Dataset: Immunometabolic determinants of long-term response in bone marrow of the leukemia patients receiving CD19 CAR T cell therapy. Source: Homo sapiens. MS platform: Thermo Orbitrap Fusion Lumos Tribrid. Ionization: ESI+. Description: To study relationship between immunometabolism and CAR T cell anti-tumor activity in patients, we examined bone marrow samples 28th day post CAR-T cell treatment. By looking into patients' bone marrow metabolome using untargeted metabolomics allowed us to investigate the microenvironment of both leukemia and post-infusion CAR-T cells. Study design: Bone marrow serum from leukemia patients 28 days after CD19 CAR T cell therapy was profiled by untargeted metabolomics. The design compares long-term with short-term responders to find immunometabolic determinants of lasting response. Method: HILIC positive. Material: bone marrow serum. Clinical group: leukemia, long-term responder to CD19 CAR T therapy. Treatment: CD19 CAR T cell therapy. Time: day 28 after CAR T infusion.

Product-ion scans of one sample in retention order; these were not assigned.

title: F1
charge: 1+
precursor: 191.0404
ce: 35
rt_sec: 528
mass: [103.013,62.981,191.040,148.111,144.059,67.054]
i: [10000,9585,9346,4214,3523,3496]

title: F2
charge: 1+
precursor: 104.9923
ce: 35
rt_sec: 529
mass: [44.049,64.016,60.081,95.049,58.065,45.033,80.873,80.038]
i: [10000,6699,5796,4636,4321,3596,2947,2646]

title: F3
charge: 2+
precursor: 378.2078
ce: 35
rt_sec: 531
mass: [70.065,328.673,72.080,329.175,559.286,169.133,333.191,159.091,227.102,197.128,84.080,98.060,378.207,199.107]
i: [10000,5713,4504,2812,2202,2129,2025,1921,1919,1663,984,949,856,845]

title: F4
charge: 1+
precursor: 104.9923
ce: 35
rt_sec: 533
mass: [44.049,60.081,95.049,64.016,58.065,45.033,96.002,95.052,76.875]
i: [10000,9172,7590,6604,4449,4276,3953,3767,3634]

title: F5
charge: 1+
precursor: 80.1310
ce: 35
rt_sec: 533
mass: [62.088,44.046,60.074,61.092,42.042,48.931,78.069,41.908]
i: [10000,3679,2598,902,708,581,575,568]

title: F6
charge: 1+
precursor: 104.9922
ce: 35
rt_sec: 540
mass: [64.016,44.049,95.049,58.065,60.081,45.034,74.927,53.958]
i: [10000,9771,9624,8389,7993,5757,5332,5327]

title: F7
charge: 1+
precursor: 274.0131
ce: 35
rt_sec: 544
mass: [170.002,83.060,170.986,158.986,167.986,198.008,161.002,168.994,140.976,143.975,168.982,274.013,131.975,211.029]
i: [10000,4395,3892,3040,2683,1230,823,731,714,570,541,537,536,505]

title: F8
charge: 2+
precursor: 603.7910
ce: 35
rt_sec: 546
mass: [645.330,603.790,120.080,445.251,574.293,758.414,284.087,646.333,403.161,544.239,302.098,431.155,175.119,169.060]
i: [10000,6855,6191,5044,4358,3103,2291,2142,1818,1571,1550,1523,1494,1066]

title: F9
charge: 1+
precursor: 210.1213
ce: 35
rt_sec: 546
mass: [87.044,43.018,210.121,120.958,85.945,179.002,201.030,43.053]
i: [10000,4041,3960,3630,3530,3140,2896,2683]

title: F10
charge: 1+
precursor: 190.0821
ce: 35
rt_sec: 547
mass: [84.080,85.084,96.025,74.023,70.001,86.087,160.170,43.046]
i: [10000,6904,3445,3154,3062,3015,2837,2778]

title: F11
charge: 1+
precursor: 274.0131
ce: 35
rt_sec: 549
mass: [170.002,83.060,170.986,158.986,167.986,161.001,198.008,121.028,274.014,140.975,131.975,180.982,142.991,211.028]
i: [10000,3953,3201,2903,1771,1052,875,865,760,670,630,607,498,476]

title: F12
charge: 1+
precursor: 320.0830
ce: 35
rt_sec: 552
mass: [191.040,174.013,173.029,320.082,62.982,200.040,91.999,184.839,237.135,77.975,114.148]
i: [10000,2059,1818,1121,1079,966,741,720,696,694,671]

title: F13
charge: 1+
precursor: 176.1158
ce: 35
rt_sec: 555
mass: [71.068,70.065,60.055,117.074,61.052,61.059,131.100,73.084,116.070]
i: [10000,7861,4082,1267,723,706,388,343,333]

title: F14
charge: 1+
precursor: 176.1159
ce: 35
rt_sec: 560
mass: [71.068,70.065,60.055,117.074,61.059,61.052,131.100,72.081,73.084]
i: [10000,7627,3909,1156,845,760,390,356,341]

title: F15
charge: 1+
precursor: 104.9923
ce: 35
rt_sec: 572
mass: [95.049,58.065,60.081,64.016,74.094,74.048]
i: [10000,7280,5088,4221,3699,3142]

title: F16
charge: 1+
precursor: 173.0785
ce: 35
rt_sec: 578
mass: [173.078,86.096,126.886,97.953,84.080,145.163,70.065,80.923,72.887]
i: [10000,2546,2169,2092,1984,1913,1783,1610,1595]

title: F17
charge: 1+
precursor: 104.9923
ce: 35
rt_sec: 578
mass: [95.049,44.049,79.054,42.921,60.081,48.060,91.873]
i: [10000,8374,5757,5522,5278,4453,4390]

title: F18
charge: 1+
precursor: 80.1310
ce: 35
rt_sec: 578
mass: [62.088,44.046,60.074,61.092,42.042]
i: [10000,3149,2986,972,587]

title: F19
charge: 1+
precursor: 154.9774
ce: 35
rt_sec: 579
mass: [83.060,110.071,95.060,72.937,81.045,109.040,67.054,66.897]
i: [10000,9404,7910,7788,7471,4841,4763,4187]

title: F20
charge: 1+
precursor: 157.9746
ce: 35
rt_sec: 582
mass: [58.065,70.065,110.071,95.085,111.075,42.933,78.067]
i: [10000,9976,7964,7168,6934,2676,2627]

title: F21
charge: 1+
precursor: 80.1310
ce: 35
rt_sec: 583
mass: [62.088,44.046,60.074,42.042,59.030,66.065,45.991,43.968,45.009]
i: [10000,3628,1918,943,761,733,651,628,587]

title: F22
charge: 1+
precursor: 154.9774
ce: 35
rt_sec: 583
mass: [67.054,110.071,83.060,113.857,81.044,60.946,47.945]
i: [10000,8984,7236,6011,5967,5723,5293]

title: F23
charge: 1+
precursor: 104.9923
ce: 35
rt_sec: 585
mass: [95.049,77.038,77.926,48.909]
i: [10000,3796,3499,3293]

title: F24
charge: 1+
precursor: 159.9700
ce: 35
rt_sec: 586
mass: [50.726,117.806,80.357,93.302,100.826,102.424,54.093,53.624,95.362,44.049,72.936]
i: [10000,8550,7847,7524,7261,7246,6948,6748,6675,6602,6509]

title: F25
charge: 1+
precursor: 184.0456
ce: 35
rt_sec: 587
mass: [119.018,101.008,102.009,120.019,142.035,143.036,82.997,161.040,125.025,124.024,40.987,161.029,137.029,43.018]
i: [10000,8208,2230,2021,1656,1605,1080,1011,656,605,597,566,495,432]

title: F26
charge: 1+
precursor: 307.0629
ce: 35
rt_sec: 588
mass: [261.030,243.019,219.020,177.009,101.008,201.009,119.019,158.998,225.009,284.046,266.035,217.040,182.998,140.988]
i: [10000,7446,2585,1936,1770,1608,1509,1327,771,528,461,403,373,330]

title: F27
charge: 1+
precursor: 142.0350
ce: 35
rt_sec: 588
mass: [61.928,48.984,138.072,51.066,108.079,69.958,97.031,53.971,104.058]
i: [10000,7583,6958,6836,6807,6772,6138,5620,5562]

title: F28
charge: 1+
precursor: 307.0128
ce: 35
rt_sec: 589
mass: [261.030,243.020,219.020,177.009,101.008,119.019,201.009,158.998,284.046,225.009,217.040,266.036]
i: [10000,4004,2646,1774,1348,1035,817,673,608,442,349,304]

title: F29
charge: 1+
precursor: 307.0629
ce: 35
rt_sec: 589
mass: [262.031,244.021,220.021,178.010,261.030,101.008,263.028,119.019,285.047,177.009,102.009,202.010,219.020,243.020]
i: [10000,2849,2759,1864,1646,907,831,748,715,610,580,550,542,541]

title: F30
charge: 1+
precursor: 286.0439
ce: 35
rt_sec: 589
mass: [221.016,263.027,245.016,261.030,272.206,146.974,279.018,203.006,119.019,65.012,153.105]
i: [10000,8643,6099,4546,4385,3770,3750,3652,3521,3518,3379]

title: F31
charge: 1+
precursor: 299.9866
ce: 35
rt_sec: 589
mass: [98.975,89.059,178.285,50.725,76.214,183.264,116.985,158.233,214.631,64.561,117.212,68.280]
i: [10000,7461,4802,3477,3088,2998,2976,2783,2751,2598,2401,2273]

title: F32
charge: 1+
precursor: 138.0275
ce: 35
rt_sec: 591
mass: [65.011,128.850,113.080,117.975,43.923]
i: [10000,6636,6431,5874,5801]

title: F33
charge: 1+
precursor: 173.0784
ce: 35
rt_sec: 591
mass: [173.078,86.096,94.934,50.726,98.571,50.725,74.340,72.261,51.091,40.337]
i: [10000,3105,2239,2164,2042,1886,1844,1752,1738,1680]

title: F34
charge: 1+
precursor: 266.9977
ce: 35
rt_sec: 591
mass: [221.016,119.019,179.005,101.008,244.032,203.005,160.995,239.027]
i: [10000,2634,2474,2412,1438,1043,434,400]

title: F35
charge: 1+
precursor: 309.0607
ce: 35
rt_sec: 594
mass: [263.028,245.017,221.017,179.006,101.008,119.018,103.005,203.006,160.996,89.059,121.016,262.031,286.044,227.006]
i: [10000,4277,2852,1831,1058,952,784,781,737,726,706,493,412,384]

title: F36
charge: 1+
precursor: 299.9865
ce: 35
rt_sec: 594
mass: [89.059,98.975,215.137,268.156,186.905,57.013,157.101,168.999,86.109,74.090]
i: [10000,7725,4219,3860,3779,3503,3340,3262,3093,3025]

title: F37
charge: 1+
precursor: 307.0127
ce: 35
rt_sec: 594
mass: [261.030,243.020,219.020,177.009,101.008,201.009,119.019,158.998,225.009,284.046,217.040,140.988,266.036,182.998]
i: [10000,6108,2732,2227,1709,1509,1378,1194,610,425,389,370,345,332]

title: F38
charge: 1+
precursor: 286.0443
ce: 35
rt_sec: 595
mass: [178.287,221.016,50.726,263.028,164.289,275.584,62.766,50.914,105.412,107.385,63.692,76.774]
i: [10000,5879,5146,3682,3237,3062,2991,2869,2866,2781,2666,2651]

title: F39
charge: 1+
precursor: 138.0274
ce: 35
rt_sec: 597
mass: [65.011,65.404,101.465,114.427,41.208,119.449,117.463,47.291,46.649,49.414,42.168,72.278,48.019,53.506]
i: [10000,5957,5840,5679,5532,5132,5112,5093,5078,5063,4827,4692,4519,4514]

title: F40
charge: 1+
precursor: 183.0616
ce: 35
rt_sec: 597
mass: [119.019,142.034,101.008,160.045,137.029,40.987,59.930,118.967,124.024,165.050,118.035,136.045,42.034,43.018]
i: [10000,6934,3245,2786,2537,1368,1230,1095,811,712,574,547,404,324]

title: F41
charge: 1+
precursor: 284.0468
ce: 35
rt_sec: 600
mass: [73.028,261.031,89.059,133.085,158.999,119.019,76.914,144.160]
i: [10000,8042,7729,4553,4402,4270,3809,3438]

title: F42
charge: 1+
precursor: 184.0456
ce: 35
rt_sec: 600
mass: [119.019,101.008,120.019,102.009,142.034,143.035,82.997,161.040,137.029,124.024,41.988,176.145,48.950,59.909]
i: [10000,7202,2693,2362,1534,1353,1170,1009,931,690,576,572,479,449]

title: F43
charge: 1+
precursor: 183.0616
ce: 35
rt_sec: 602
mass: [119.019,101.008,142.035,59.930,160.045,124.024,118.967,82.997,40.987,100.957,100.024,137.029,118.035,42.034]
i: [10000,9160,7822,2859,2400,2030,1531,1390,1022,890,669,661,588,493]

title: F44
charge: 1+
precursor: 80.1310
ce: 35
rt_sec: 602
mass: [62.088,60.074,44.046,56.922,59.916]
i: [10000,3398,2927,841,600]

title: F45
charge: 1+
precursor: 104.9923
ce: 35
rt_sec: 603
mass: [95.049,58.065,60.081,77.038]
i: [10000,8701,7568,4880]

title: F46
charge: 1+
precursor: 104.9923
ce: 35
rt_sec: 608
mass: [95.049,44.049,58.065,51.023,84.044,65.082,77.038]
i: [10000,7280,7051,5269,4829,4814,4241]

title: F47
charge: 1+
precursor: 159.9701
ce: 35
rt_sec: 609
mass: [149.615,149.624,149.605,149.597,149.633,149.588,149.643,50.869,75.678,54.863,54.290,44.949,139.521,115.439]
i: [10000,7412,7354,6099,5532,4766,4138,3796,3582,3286,3267,3254,3167,3154]

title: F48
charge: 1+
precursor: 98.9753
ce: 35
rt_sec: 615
mass: [56.964,42.034,43.018,81.044,71.060,55.018,61.061,55.054,49.039]
i: [10000,9573,8665,6621,5990,5768,5222,5175,4509]

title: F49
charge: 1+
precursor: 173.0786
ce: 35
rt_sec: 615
mass: [173.078,90.903,86.096,52.079,162.838]
i: [10000,1832,1691,1344,1318]

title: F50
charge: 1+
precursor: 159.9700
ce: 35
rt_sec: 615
mass: [137.200,137.333,40.648,154.517,136.751,133.771,47.244,99.482,99.155,114.449,83.340,135.900,61.469,102.844]
i: [10000,9980,9897,9585,9478,9365,9341,9297,9287,9272,9121,8887,8809,8711]

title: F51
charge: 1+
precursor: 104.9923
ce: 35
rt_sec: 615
mass: [95.049,44.049,51.023,77.038,66.027]
i: [10000,4941,4561,4226,3254]

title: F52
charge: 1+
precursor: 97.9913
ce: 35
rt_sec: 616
mass: [56.965,42.034,56.049,70.065,95.872,69.057,92.899]
i: [10000,8762,7201,6706,5712,5598,5517]

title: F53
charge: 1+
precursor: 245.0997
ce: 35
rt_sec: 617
mass: [102.968,245.099,120.978,201.173,89.087]
i: [10000,4985,3005,2961,2454]

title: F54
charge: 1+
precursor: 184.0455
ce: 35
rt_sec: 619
mass: [119.019,101.008,124.865,118.846,48.979,49.040]
i: [10000,6943,1874,1838,1785,1548]

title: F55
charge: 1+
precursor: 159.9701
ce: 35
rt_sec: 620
mass: [50.725,103.799,52.763,77.847,52.684,97.039,114.157,68.761,67.573,56.790,54.830,43.886]
i: [10000,7739,7729,7656,7466,7271,6826,6792,6733,6714,6680,6255]

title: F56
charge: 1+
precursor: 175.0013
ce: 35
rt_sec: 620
mass: [70.065,60.055,71.068,57.935,98.975,116.986,98.961,54.011,157.018]
i: [10000,4146,3970,2742,2272,1620,1606,1604,1523]

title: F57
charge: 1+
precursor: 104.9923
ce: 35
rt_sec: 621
mass: [95.049,60.081,77.038,51.023,45.033,58.065,86.122]
i: [10000,7310,4321,3804,3225,2922,2812]

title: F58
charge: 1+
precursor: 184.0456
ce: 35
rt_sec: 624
mass: [119.019,101.008,43.018,45.025,64.966,139.040,75.939,158.884]
i: [10000,8457,2708,2676,2671,2461,2451,2404]

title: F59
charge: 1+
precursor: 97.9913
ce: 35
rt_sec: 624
mass: [42.034,56.965,56.049,70.065,54.932]
i: [10000,9049,8954,8859,5999]

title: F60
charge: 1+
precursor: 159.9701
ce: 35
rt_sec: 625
mass: [49.031,71.948,60.023,47.960]
i: [10000,9434,8267,7539]

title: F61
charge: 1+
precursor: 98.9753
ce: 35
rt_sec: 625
mass: [43.018,42.034,81.044,56.965,54.034,55.054,71.060,82.029,78.884,81.875]
i: [10000,8691,6395,6026,5446,4979,4949,4700,4197,4081]

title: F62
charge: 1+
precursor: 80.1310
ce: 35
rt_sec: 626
mass: [62.088,44.046,60.074,61.092,67.046,66.957,42.042]
i: [10000,3730,3433,807,730,656,637]

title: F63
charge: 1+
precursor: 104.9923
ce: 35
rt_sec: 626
mass: [95.049,60.081,44.049,77.038,64.016,58.065,51.023,45.033,67.030,72.033,75.057]
i: [10000,5840,4651,4543,4121,4119,3882,3162,2795,2732,2710]

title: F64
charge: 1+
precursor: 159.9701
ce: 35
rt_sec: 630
mass: [109.889,133.065,83.052,66.993,53.011]
i: [10000,9868,8594,8560,8452]

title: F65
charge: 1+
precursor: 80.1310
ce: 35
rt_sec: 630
mass: [62.088,44.046,60.074,48.032]
i: [10000,3330,3110,647]

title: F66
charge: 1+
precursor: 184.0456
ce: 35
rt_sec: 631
mass: [119.018,101.008,143.036,179.160,159.885,52.078,52.068,52.070,89.965,43.043,80.981,44.065]
i: [10000,5215,3176,3157,3059,2942,2939,2742,2646,2639,2593,2489]

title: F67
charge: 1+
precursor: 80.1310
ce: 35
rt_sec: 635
mass: [62.088,44.046,60.074,42.042,48.074,53.039]
i: [10000,2854,1973,878,864,703]

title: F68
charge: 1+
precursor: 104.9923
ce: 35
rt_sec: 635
mass: [95.049,77.038,51.023,58.065,60.081,44.049]
i: [10000,3799,3657,2600,2598,2515]

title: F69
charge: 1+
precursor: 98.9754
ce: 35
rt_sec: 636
mass: [43.018,71.060,42.034,55.054,81.044,56.965,58.065,82.028,48.992,55.018]
i: [10000,7213,5870,5399,5280,4267,4211,3767,3261,3112]

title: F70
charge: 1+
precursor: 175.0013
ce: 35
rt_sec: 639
mass: [70.065,60.055,57.935,98.975,71.068,142.904,102.050,73.936]
i: [10000,4070,3899,3491,3057,2690,2384,2170]

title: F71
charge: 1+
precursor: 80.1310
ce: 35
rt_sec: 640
mass: [62.088,44.046,60.074,53.038,76.003,48.074,61.092,58.070,55.908,49.043,50.026,55.030]
i: [10000,2952,2268,906,832,740,728,726,724,645,642,598]

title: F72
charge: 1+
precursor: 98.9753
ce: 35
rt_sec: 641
mass: [43.018,56.965,42.034,92.906,55.054,48.993,48.909,49.915,58.920]
i: [10000,7415,6509,5999,5460,5227,4933,4374,4184]

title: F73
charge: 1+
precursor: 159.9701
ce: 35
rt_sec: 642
mass: [72.081,95.112,49.902,79.974]
i: [10000,9790,8960,8945]

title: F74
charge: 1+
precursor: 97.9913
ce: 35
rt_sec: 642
mass: [56.965,42.034,41.038,56.049,42.008]
i: [10000,6812,5922,4089,3567]

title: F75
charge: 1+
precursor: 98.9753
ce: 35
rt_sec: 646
mass: [42.034,43.018,56.965,49.040,54.034,56.049]
i: [10000,9219,8394,4555,4027,3620]

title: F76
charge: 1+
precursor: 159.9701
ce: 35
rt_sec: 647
mass: [72.081,70.039,144.190,75.041]
i: [10000,9697,9126,8457]

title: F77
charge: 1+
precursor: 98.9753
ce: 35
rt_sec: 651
mass: [42.034,56.965,43.018,55.018]
i: [10000,9800,8194,3819]

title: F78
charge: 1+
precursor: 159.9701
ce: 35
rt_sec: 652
mass: [72.081,43.018,110.149,96.090,133.924,55.054,97.852]
i: [10000,7148,6357,6226,5830,5645,5142]

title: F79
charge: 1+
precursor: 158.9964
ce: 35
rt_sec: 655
mass: [131.117,116.985,72.081,58.065,56.965,76.933,44.071,88.075,48.956,81.044]
i: [10000,8130,7480,7334,5000,4124,4070,3618,3474,3328]

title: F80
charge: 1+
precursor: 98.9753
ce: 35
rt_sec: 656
mass: [43.018,56.965,42.034,82.065]
i: [10000,9312,3735,2703]

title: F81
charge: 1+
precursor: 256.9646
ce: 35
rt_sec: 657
mass: [45.033,89.059,133.086,169.833]
i: [10000,4832,2202,1400]

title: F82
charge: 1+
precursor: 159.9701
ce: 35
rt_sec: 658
mass: [72.080,88.076,111.853,113.931,59.930,40.036]
i: [10000,8638,8091,7729,7651,7412]

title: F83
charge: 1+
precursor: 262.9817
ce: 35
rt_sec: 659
mass: [104.992,98.975,180.979,198.989,116.986,245.966]
i: [10000,1880,1212,908,720,577]

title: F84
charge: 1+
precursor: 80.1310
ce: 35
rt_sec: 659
mass: [62.088,44.046,60.074,42.042]
i: [10000,3484,2277,1053]

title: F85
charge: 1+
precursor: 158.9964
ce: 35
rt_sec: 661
mass: [58.065,56.965,72.081,70.065,131.117,99.979,95.085,57.070,117.959,101.852,52.083]
i: [10000,7378,5415,4956,4705,4253,3984,3940,3613,3484,3228]

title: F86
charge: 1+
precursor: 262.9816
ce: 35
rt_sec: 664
mass: [104.992,98.975,180.978,116.985,140.001,88.075,94.025,193.895,165.166,134.097]
i: [10000,1722,1407,562,475,388,380,354,351,351]

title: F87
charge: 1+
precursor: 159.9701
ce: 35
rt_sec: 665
mass: [149.614,149.624,149.638,149.648,52.237,53.788,52.870,76.741,74.468,45.700,71.073,149.590,149.602,119.011]
i: [10000,9409,7261,6294,5908,5698,5557,5337,5186,5078,5063,5010,4895,4841]

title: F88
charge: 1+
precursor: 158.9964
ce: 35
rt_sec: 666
mass: [58.065,131.117,56.965,72.081,55.054,132.899,69.965,57.084,40.008,84.080]
i: [10000,8149,5791,4604,4136,3845,3323,3030,2925,2922]

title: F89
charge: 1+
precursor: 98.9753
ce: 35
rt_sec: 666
mass: [43.018,56.965,42.034,55.054,76.884]
i: [10000,6652,6304,3996,2508]

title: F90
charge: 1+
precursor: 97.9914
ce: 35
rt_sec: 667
mass: [56.964,42.034,70.065,56.049,69.044,57.072,64.088]
i: [10000,7514,5759,5567,4571,3294,3010]

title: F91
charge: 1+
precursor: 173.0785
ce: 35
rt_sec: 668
mass: [173.078,90.903,95.060,86.096,155.151,75.001,83.915]
i: [10000,2043,1522,1458,1274,1163,1129]
